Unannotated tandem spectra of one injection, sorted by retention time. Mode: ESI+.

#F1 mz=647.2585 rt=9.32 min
mz | RelativeIntensity
164.921 | 1000
264.848 | 555
232.909 | 538
262.844 | 513
295.261 | 385
283.264 | 373
532.335 | 313
554.368 | 284
576.508 | 275
113.129 | 271
647.257 | 254
234.903 | 250
175.109 | 246
321.247 | 246
278.893 | 237
232.960 | 229
257.193 | 229
141.160 | 220
363.021 | 220
115.083 | 216
150.956 | 216
282.878 | 212
311.267 | 212
449.915 | 203
395.356 | 199
530.291 | 199
88.980 | 195
142.937 | 191
337.112 | 191
523.501 | 191
645.581 | 191
232.093 | 182
263.902 | 182
505.381 | 182
645.455 | 182
250.916 | 178

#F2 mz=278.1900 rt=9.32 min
mz | RelativeIntensity
278.193 | 1000
162.175 | 690
117.068 | 566
178.139 | 504
233.130 | 496
232.117 | 487
150.029 | 478
218.127 | 469
191.082 | 460
204.092 | 407
227.912 | 407
256.899 | 407
149.025 | 398
223.093 | 398
135.113 | 389
219.883 | 345
261.894 | 345
234.178 | 257
205.084 | 239
242.848 | 239
217.107 | 203

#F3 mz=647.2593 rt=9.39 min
mz | RelativeIntensity
164.920 | 1000
232.908 | 631
142.938 | 625
133.083 | 425
647.257 | 369
166.919 | 346
182.904 | 346
395.459 | 341
234.930 | 335
234.907 | 330
287.278 | 330
336.816 | 330
391.236 | 330
82.946 | 324
156.944 | 324
310.815 | 324
363.305 | 324
635.709 | 324
267.239 | 313
251.086 | 307
626.480 | 307
199.197 | 302
216.919 | 296
332.812 | 285
410.245 | 279
127.151 | 274
217.057 | 274
520.014 | 274
156.989 | 262
433.285 | 262
451.240 | 262
462.256 | 262
237.935 | 257
326.869 | 257
511.306 | 257
179.074 | 240

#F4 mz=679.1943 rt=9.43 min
mz | RelativeIntensity
142.937 | 1000
310.857 | 689
663.448 | 658
511.288 | 646
184.888 | 565
164.918 | 522
283.260 | 509
494.327 | 491
451.387 | 478
217.197 | 472
267.174 | 453
343.228 | 441
102.098 | 410
257.244 | 391
301.152 | 385
342.926 | 385
216.937 | 379
233.174 | 379
144.940 | 373
243.207 | 373
299.257 | 366
677.497 | 366
310.826 | 360
539.398 | 360
677.308 | 360
254.851 | 348
327.081 | 348
391.240 | 348
265.166 | 342
679.185 | 342
135.005 | 335
180.989 | 335
234.172 | 335
262.876 | 329
264.844 | 323
358.829 | 323

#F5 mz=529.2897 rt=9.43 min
mz | RelativeIntensity
142.940 | 1000
509.469 | 715
160.951 | 675
226.955 | 623
527.394 | 497
511.284 | 490
323.839 | 464
107.967 | 437
158.961 | 437
369.844 | 411
516.434 | 404
222.141 | 351
236.236 | 338
508.473 | 318
216.922 | 305
527.250 | 305
513.313 | 298
463.235 | 292
529.295 | 292
208.919 | 285
247.261 | 285
144.930 | 271
393.185 | 271
369.347 | 258
515.360 | 252
467.373 | 238
200.957 | 232
321.867 | 232
485.944 | 232
503.769 | 232
90.975 | 225
512.284 | 212
416.716 | 205
527.262 | 205
184.893 | 199
514.286 | 192

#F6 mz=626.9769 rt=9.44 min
mz | RelativeIntensity
115.113 | 1000
427.330 | 778
270.266 | 741
135.102 | 648
232.190 | 639
90.977 | 602
172.138 | 583
371.099 | 574
164.936 | 565
133.087 | 537
351.795 | 528
107.965 | 519
123.117 | 519
173.157 | 519
215.939 | 519
261.206 | 519
279.920 | 509
199.172 | 500
216.167 | 491
226.968 | 481
320.834 | 481
580.749 | 481
605.311 | 481
140.068 | 472
214.155 | 454
530.799 | 454
258.853 | 444
184.890 | 435
227.210 | 435
556.860 | 435
231.188 | 426
503.314 | 426
611.598 | 426
625.297 | 426
117.053 | 417
243.936 | 417

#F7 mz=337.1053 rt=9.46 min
mz | RelativeIntensity
337.103 | 1000
335.184 | 519
111.115 | 358
223.958 | 346
109.100 | 290
160.972 | 290
133.081 | 284
249.146 | 271
120.079 | 265
203.184 | 241
333.908 | 204
319.280 | 198
190.896 | 161
189.112 | 105
177.164 | 99
193.102 | 37

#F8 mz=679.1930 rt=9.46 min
mz | RelativeIntensity
142.938 | 1000
310.850 | 634
511.279 | 464
279.229 | 402
264.840 | 379
551.336 | 326
208.905 | 317
312.869 | 312
475.852 | 299
466.737 | 290
231.161 | 281
305.212 | 277
159.134 | 272
433.380 | 272
677.546 | 272
657.485 | 263
675.462 | 259
144.854 | 254
338.124 | 254
370.361 | 254
117.092 | 250
529.299 | 250
330.733 | 245
478.796 | 245
297.287 | 241
313.315 | 237
365.289 | 237
150.136 | 232
664.487 | 232
100.043 | 228
337.956 | 228
133.087 | 223
266.839 | 223
151.978 | 219
452.359 | 219
530.282 | 219

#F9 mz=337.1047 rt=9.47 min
mz | RelativeIntensity
337.103 | 1000
315.204 | 393
151.093 | 301
162.905 | 294
145.100 | 282
186.891 | 251
200.951 | 245
322.328 | 245
335.188 | 203
254.173 | 166
184.891 | 141

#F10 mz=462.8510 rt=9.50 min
mz | RelativeIntensity
226.952 | 1000
111.079 | 427
99.121 | 421
226.982 | 421
443.189 | 396
294.944 | 390
362.729 | 384
175.014 | 360
127.151 | 342
297.997 | 342
320.229 | 329
358.046 | 329
199.146 | 323
113.127 | 317
151.100 | 317
158.963 | 317
314.880 | 311
259.919 | 305
265.882 | 305
253.255 | 293
265.192 | 293
252.894 | 287
184.888 | 274
449.405 | 274
82.988 | 268
297.133 | 268
133.085 | 256
161.015 | 256
175.032 | 244
461.197 | 244
376.806 | 232
227.963 | 226
82.946 | 219
228.837 | 213
371.789 | 213
393.142 | 183

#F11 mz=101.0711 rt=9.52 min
mz | RelativeIntensity
101.071 | 1000
98.006 | 496

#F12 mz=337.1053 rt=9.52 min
mz | RelativeIntensity
337.109 | 1000
319.282 | 569
178.883 | 470
321.144 | 404
155.119 | 377
308.912 | 358
320.304 | 338
167.918 | 298
190.904 | 285
205.164 | 278
184.885 | 252
226.943 | 245
321.304 | 205
236.879 | 192
320.653 | 152
320.788 | 139
317.786 | 106
320.838 | 86
321.198 | 66
205.816 | 40

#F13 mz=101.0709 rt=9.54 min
mz | RelativeIntensity
101.071 | 1000
101.006 | 327

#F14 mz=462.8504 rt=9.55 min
mz | RelativeIntensity
90.979 | 1000
158.964 | 635
185.892 | 474
198.202 | 453
228.954 | 453
216.931 | 431
461.304 | 431
349.766 | 409
105.993 | 387
123.942 | 387
225.013 | 380
104.037 | 365
162.018 | 358
300.793 | 358
183.213 | 343
282.220 | 343
337.112 | 343
405.147 | 328
404.399 | 314
226.952 | 307
319.077 | 299
199.121 | 292
208.147 | 263
325.110 | 241
265.205 | 219
295.094 | 219
404.176 | 219
294.944 | 212
449.354 | 204
328.932 | 190
94.865 | 168
421.360 | 168
307.254 | 117
341.991 | 80
343.707 | 44

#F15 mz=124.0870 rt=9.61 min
mz | RelativeIntensity
124.086 | 1000
123.091 | 197
123.964 | 111

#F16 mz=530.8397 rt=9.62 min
mz | RelativeIntensity
199.172 | 1000
226.951 | 807
184.888 | 471
227.960 | 407
364.018 | 393
158.962 | 386
460.766 | 379
528.946 | 379
282.818 | 371
472.242 | 371
403.065 | 357
487.369 | 357
342.772 | 350
285.811 | 322
313.935 | 322
529.234 | 322
142.944 | 314
226.865 | 300
226.976 | 300
216.925 | 293
392.779 | 293
528.183 | 293
306.081 | 286
326.898 | 286
462.752 | 286
487.268 | 279
144.923 | 264
336.919 | 264
352.807 | 264
447.262 | 264
168.888 | 257
359.209 | 257
296.893 | 250
346.795 | 250
386.735 | 243
463.389 | 243

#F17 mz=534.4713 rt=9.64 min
mz | RelativeIntensity
199.173 | 1000
171.140 | 862
518.451 | 572
172.146 | 545
534.473 | 545
305.021 | 524
159.977 | 497
226.952 | 421
532.298 | 407
135.093 | 393
275.227 | 379
263.273 | 365
252.875 | 359
469.335 | 359
532.395 | 359
174.993 | 345
177.111 | 345
239.917 | 345
492.209 | 345
170.961 | 338
328.878 | 338
216.928 | 310
249.915 | 310
385.731 | 310
317.184 | 303
503.305 | 303
279.096 | 290
420.883 | 283
432.904 | 283
280.899 | 276
184.891 | 269
158.965 | 255
353.808 | 255
182.968 | 248
396.159 | 248
200.177 | 228

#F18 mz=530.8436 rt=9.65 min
mz | RelativeIntensity
226.951 | 1000
362.934 | 677
506.374 | 581
184.885 | 541
306.874 | 524
463.799 | 500
101.070 | 492
284.304 | 492
89.057 | 460
529.298 | 460
358.072 | 452
85.098 | 444
227.951 | 444
511.293 | 411
484.853 | 403
320.873 | 395
256.240 | 379
90.975 | 363
257.151 | 363
510.354 | 355
517.433 | 355
158.962 | 347
294.933 | 347
296.870 | 339
158.976 | 331
458.766 | 323
298.848 | 314
528.512 | 306
448.731 | 298
513.282 | 298
486.790 | 290
181.953 | 282
91.971 | 274
253.866 | 274
459.277 | 274
487.378 | 274

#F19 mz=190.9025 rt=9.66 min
mz | RelativeIntensity
149.098 | 1000
190.901 | 923
132.987 | 782
179.048 | 77

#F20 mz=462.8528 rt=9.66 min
mz | RelativeIntensity
226.954 | 1000
90.980 | 645
82.992 | 478
294.961 | 426
89.059 | 368
123.051 | 368
80.947 | 361
205.110 | 355
184.886 | 335
245.969 | 323
339.280 | 323
185.892 | 316
447.380 | 316
295.084 | 310
324.777 | 310
331.063 | 310
227.954 | 303
183.213 | 290
350.875 | 290
460.416 | 284
206.876 | 277
443.186 | 271
461.271 | 271
158.963 | 264
202.938 | 264
325.878 | 245
265.196 | 239
191.925 | 232
238.908 | 232
346.780 | 213
308.856 | 181
153.096 | 129
294.930 | 103
263.922 | 39
291.309 | 39

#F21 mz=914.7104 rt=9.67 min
mz | RelativeIntensity
117.089 | 1000
227.203 | 741
914.706 | 657
115.076 | 448
690.519 | 448
911.728 | 441
679.447 | 434
369.764 | 427
264.858 | 420
707.532 | 420
215.158 | 413
605.763 | 413
351.803 | 399
563.505 | 399
669.478 | 399
158.958 | 385
223.201 | 385
911.986 | 378
308.835 | 371
301.208 | 350
301.273 | 350
447.057 | 350
794.514 | 350
554.794 | 336
188.921 | 329
410.826 | 329
175.143 | 322
483.686 | 315
578.678 | 315
913.205 | 315
895.278 | 308
912.641 | 308
199.163 | 301
499.793 | 294
98.106 | 287
847.625 | 287

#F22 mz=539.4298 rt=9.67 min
mz | RelativeIntensity
250.252 | 1000
539.429 | 791
522.487 | 692
166.089 | 419
284.810 | 372
223.097 | 355
303.105 | 349
105.064 | 343
472.895 | 337
374.881 | 331
493.423 | 331
134.103 | 326
200.957 | 320
409.750 | 320
252.266 | 314
452.314 | 308
522.647 | 308
423.039 | 302
342.772 | 291
282.280 | 285
371.245 | 285
252.882 | 279
444.719 | 279
504.479 | 279
247.981 | 267
353.266 | 262
202.895 | 256
268.257 | 256
311.170 | 256
374.823 | 256
403.801 | 250
494.421 | 250
536.435 | 238
524.503 | 233
211.138 | 227
254.243 | 227

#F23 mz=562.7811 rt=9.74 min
mz | RelativeIntensity
90.979 | 1000
226.957 | 856
225.184 | 780
205.056 | 687
226.887 | 542
414.771 | 508
429.334 | 491
91.977 | 466
212.886 | 458
260.930 | 432
519.747 | 432
434.830 | 424
188.102 | 415
560.526 | 415
158.963 | 407
519.434 | 407
161.176 | 398
346.791 | 398
431.875 | 398
277.213 | 373
220.143 | 365
256.960 | 356
200.971 | 339
399.907 | 331
220.849 | 313
252.872 | 313
350.808 | 313
436.793 | 313
282.818 | 305
560.468 | 305
247.236 | 288
309.328 | 288
184.899 | 271
310.313 | 271
509.869 | 263
226.180 | 246

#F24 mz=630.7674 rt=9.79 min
mz | RelativeIntensity
628.473 | 1000
158.967 | 965
226.953 | 956
308.897 | 664
404.287 | 593
115.081 | 584
533.721 | 575
585.271 | 566
107.967 | 558
326.901 | 531
203.901 | 522
628.123 | 522
407.367 | 513
266.197 | 504
484.717 | 504
265.201 | 496
310.293 | 496
563.489 | 487
283.222 | 478
627.474 | 478
216.928 | 469
517.754 | 469
593.519 | 469
431.363 | 460
241.270 | 451
204.984 | 416
284.268 | 416
512.714 | 416
516.795 | 416
255.226 | 407
389.123 | 398
389.249 | 398
413.294 | 398
468.401 | 398
306.892 | 389
311.874 | 389

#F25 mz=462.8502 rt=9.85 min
mz | RelativeIntensity
226.950 | 1000
181.195 | 726
90.977 | 673
349.800 | 373
370.746 | 373
131.009 | 359
304.820 | 333
268.964 | 307
350.815 | 307
158.966 | 301
227.955 | 288
394.878 | 281
352.810 | 268
259.916 | 242
459.865 | 235
113.133 | 229
256.953 | 222
265.192 | 222
294.937 | 216
329.159 | 209
229.119 | 124
333.995 | 111
393.441 | 78
228.951 | 59
234.830 | 39

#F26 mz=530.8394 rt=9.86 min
mz | RelativeIntensity
158.964 | 1000
226.949 | 719
486.899 | 536
227.960 | 464
296.865 | 418
404.735 | 405
336.937 | 379
511.468 | 379
90.977 | 359
98.919 | 359
420.809 | 359
200.858 | 353
136.004 | 307
190.899 | 307
360.325 | 294
242.969 | 281
320.862 | 281
342.778 | 281
513.281 | 268
515.296 | 268
289.161 | 248
184.890 | 235
283.835 | 229
261.138 | 222
226.985 | 209
362.922 | 209
403.265 | 203
420.960 | 163
528.379 | 163
164.913 | 157
512.268 | 150
404.068 | 144
529.156 | 124
121.099 | 91
384.802 | 91

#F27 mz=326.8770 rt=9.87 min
mz | RelativeIntensity
90.978 | 1000
158.962 | 845
120.989 | 374
243.881 | 310
190.896 | 299
190.951 | 287
200.861 | 281
300.859 | 259
197.227 | 253
208.917 | 236
159.970 | 230
281.896 | 230
309.226 | 213
236.903 | 195
260.882 | 138
195.866 | 80

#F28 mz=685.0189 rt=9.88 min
mz | RelativeIntensity
233.185 | 1000
115.081 | 835
216.925 | 789
232.205 | 725
225.043 | 707
214.161 | 697
243.180 | 661
140.075 | 596
628.363 | 596
231.188 | 578
325.892 | 578
173.160 | 569
115.113 | 542
285.012 | 532
241.194 | 523
632.416 | 495
218.915 | 486
284.813 | 486
557.447 | 486
345.777 | 477
664.636 | 468
158.964 | 459
348.759 | 459
243.946 | 440
242.919 | 431
670.518 | 431
185.137 | 422
271.274 | 422
287.969 | 422
308.887 | 422
348.288 | 422
369.129 | 422
682.618 | 422
244.850 | 413
280.891 | 413
429.775 | 413

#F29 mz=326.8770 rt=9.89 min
mz | RelativeIntensity
90.976 | 1000
158.965 | 724
284.905 | 489
325.290 | 440
208.922 | 397
313.143 | 383
325.232 | 383
258.837 | 354
91.110 | 291
309.223 | 291
146.909 | 277
219.068 | 277
193.891 | 270
215.140 | 270
159.965 | 255
325.268 | 255
91.863 | 248
325.274 | 248
279.900 | 227
325.193 | 135

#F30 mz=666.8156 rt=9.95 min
mz | RelativeIntensity
362.926 | 1000
226.951 | 474
622.030 | 358
133.097 | 342
459.857 | 332
664.420 | 326
242.108 | 316
430.914 | 316
530.850 | 300
281.272 | 290
117.092 | 284
165.160 | 284
374.872 | 279
158.963 | 274
216.919 | 274
489.337 | 274
498.939 | 274
663.426 | 274
664.328 | 268
459.196 | 258
537.221 | 258
200.977 | 247
402.000 | 247
465.235 | 247
625.505 | 242
306.899 | 237
664.532 | 237
326.894 | 226
432.921 | 211
442.854 | 211
563.371 | 211
200.951 | 205
460.923 | 200
537.373 | 200
598.853 | 200
233.175 | 189

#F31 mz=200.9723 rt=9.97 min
mz | RelativeIntensity
200.973 | 1000
161.969 | 546
155.974 | 506
153.980 | 467
158.102 | 460
174.997 | 460
138.969 | 447
137.966 | 415
177.955 | 382
102.947 | 375
117.979 | 375
140.961 | 375
156.987 | 368
184.987 | 362
141.934 | 349
120.939 | 342
153.960 | 335
130.952 | 322
155.102 | 303
115.999 | 296
133.990 | 237
154.968 | 224
164.943 | 224
119.957 | 184
197.992 | 118
129.962 | 39

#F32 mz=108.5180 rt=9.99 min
mz | RelativeIntensity
87.003 | 1000
98.013 | 966
96.010 | 816
97.008 | 385
90.945 | 283
89.008 | 249
79.020 | 210
95.014 | 204
77.002 | 195
81.934 | 187
100.009 | 164
89.963 | 161
78.930 | 142
86.003 | 105

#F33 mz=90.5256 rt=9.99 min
mz | RelativeIntensity
88.023 | 1000
79.018 | 610
80.036 | 61
88.092 | 30

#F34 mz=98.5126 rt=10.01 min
mz | RelativeIntensity
87.004 | 1000
96.009 | 780
88.023 | 294
97.008 | 158
79.018 | 117
77.998 | 89
90.005 | 86
95.005 | 57
88.004 | 55
91.032 | 37
78.998 | 32
95.931 | 30
86.007 | 30
80.993 | 28

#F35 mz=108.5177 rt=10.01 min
mz | RelativeIntensity
87.003 | 1000
90.948 | 625
98.013 | 475
96.008 | 465
86.005 | 391
99.013 | 226
95.012 | 179
105.014 | 152
100.011 | 149
89.937 | 93
88.000 | 79
97.006 | 54

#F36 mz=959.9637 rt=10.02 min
mz | RelativeIntensity
959.957 | 1000
639.464 | 203
957.981 | 132
899.248 | 110
393.808 | 102
734.593 | 102
335.249 | 86
266.907 | 84
707.520 | 84
556.457 | 82
716.133 | 82
723.092 | 82
249.140 | 80
939.541 | 78
469.933 | 76
913.095 | 76
656.160 | 73
235.903 | 71
817.488 | 71
768.544 | 69
958.229 | 69
184.226 | 67
824.225 | 67
944.501 | 67
885.660 | 65
648.645 | 60
955.874 | 60
955.475 | 58
685.605 | 54
832.568 | 54
895.520 | 54
570.552 | 41
725.296 | 41
913.882 | 35
354.249 | 26
740.586 | 22

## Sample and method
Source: Homo sapiens
Instrument: maXis
Study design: Skin swabs from healthy volunteers were collected weekly over 9 weeks while beauty product use was stopped, then a set of common products was applied, then normal routines resumed. The study asks how personal care products change skin chemistry and how long their ingredients persist.
Run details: material: skin swab, Face; method: C18 positive ESI, maXis Q-TOF; time: week 9; clinical group: healthy; treatment: personal products resumed
Title: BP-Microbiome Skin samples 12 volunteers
